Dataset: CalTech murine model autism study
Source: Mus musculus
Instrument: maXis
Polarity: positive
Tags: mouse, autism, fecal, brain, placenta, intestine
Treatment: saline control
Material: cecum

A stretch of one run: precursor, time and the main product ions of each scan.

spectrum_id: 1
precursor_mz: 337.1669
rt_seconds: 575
data:
- [140.9830, 156]
- [157.0149, 137]
- [174.9834, 131]
- [185.0093, 135]
- [189.0071, 302]
- [203.0177, 209]
- [211.0267, 161]
- [225.0399, 127]
- [335.1561, 156]
- [337.1683, 999]

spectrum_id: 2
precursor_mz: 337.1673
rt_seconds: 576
data:
- [130.9998, 238]
- [140.9813, 177]
- [143.0008, 241]
- [167.0071, 144]
- [171.0275, 128]
- [174.9867, 177]
- [176.9850, 144]
- [189.0024, 418]
- [239.0617, 144]
- [337.1672, 999]

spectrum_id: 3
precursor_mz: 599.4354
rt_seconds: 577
data:
- [319.1960, 99]
- [320.1974, 48]
- [337.2052, 999]
- [338.2091, 174]
- [355.2148, 134]
- [599.4315, 129]

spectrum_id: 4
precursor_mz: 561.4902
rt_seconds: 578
data:
- [99.0813, 219]
- [117.0931, 196]
- [145.0872, 999]
- [167.1763, 170]
- [263.2373, 366]
- [281.0786, 339]
- [357.2379, 192]
- [543.4885, 354]
- [559.3843, 690]
- [561.4852, 894]

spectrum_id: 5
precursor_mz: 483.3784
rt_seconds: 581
data:
- [133.1011, 29]
- [187.0366, 50]
- [202.1664, 29]
- [409.3536, 56]
- [451.3289, 25]
- [453.3651, 74]
- [475.8505, 34]
- [481.2683, 40]
- [481.3651, 583]
- [483.3813, 999]

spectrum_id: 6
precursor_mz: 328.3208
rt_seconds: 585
data:
- [86.0999, 125]
- [178.9973, 78]
- [256.2924, 152]
- [274.1675, 170]
- [294.6804, 84]
- [294.9969, 81]
- [310.3157, 123]
- [311.2982, 120]
- [318.1921, 123]
- [328.3230, 999]

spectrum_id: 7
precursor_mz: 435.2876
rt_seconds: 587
data:
- [80.9484, 77]
- [109.1000, 75]
- [112.9991, 370]
- [123.1223, 72]
- [169.0269, 999]
- [187.0364, 485]
- [219.2192, 75]
- [323.2888, 70]
- [371.6758, 74]
- [435.2913, 361]

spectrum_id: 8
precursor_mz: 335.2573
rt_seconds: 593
data:
- [133.0829, 26]
- [161.0763, 23]
- [196.8725, 26]
- [203.1170, 29]
- [233.9208, 29]
- [272.2744, 26]
- [290.7964, 33]
- [310.1775, 23]
- [333.2882, 23]
- [335.2557, 999]

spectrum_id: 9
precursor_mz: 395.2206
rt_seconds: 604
data:
- [174.9890, 485]
- [187.0304, 242]
- [189.0075, 508]
- [199.0282, 298]
- [331.1819, 401]
- [333.1645, 230]
- [349.1889, 640]
- [367.1970, 585]
- [372.2025, 999]
- [374.2000, 394]

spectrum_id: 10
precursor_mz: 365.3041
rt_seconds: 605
data:
- [99.9866, 33]
- [187.1284, 21]
- [218.0665, 29]
- [243.1121, 24]
- [261.1759, 29]
- [281.0936, 22]
- [322.3157, 28]
- [363.1848, 48]
- [363.2871, 575]
- [365.3037, 999]

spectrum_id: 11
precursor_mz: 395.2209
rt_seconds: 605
data:
- [174.9902, 507]
- [177.0069, 348]
- [189.0055, 504]
- [203.0189, 225]
- [331.1769, 258]
- [349.1892, 810]
- [367.1992, 717]
- [372.2039, 999]
- [374.1887, 228]
- [395.2258, 261]

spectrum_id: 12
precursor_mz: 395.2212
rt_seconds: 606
data:
- [116.9679, 241]
- [171.0307, 214]
- [217.0370, 218]
- [331.1747, 291]
- [332.1849, 225]
- [349.1862, 428]
- [354.1889, 241]
- [367.1967, 890]
- [369.1987, 272]
- [372.2016, 999]
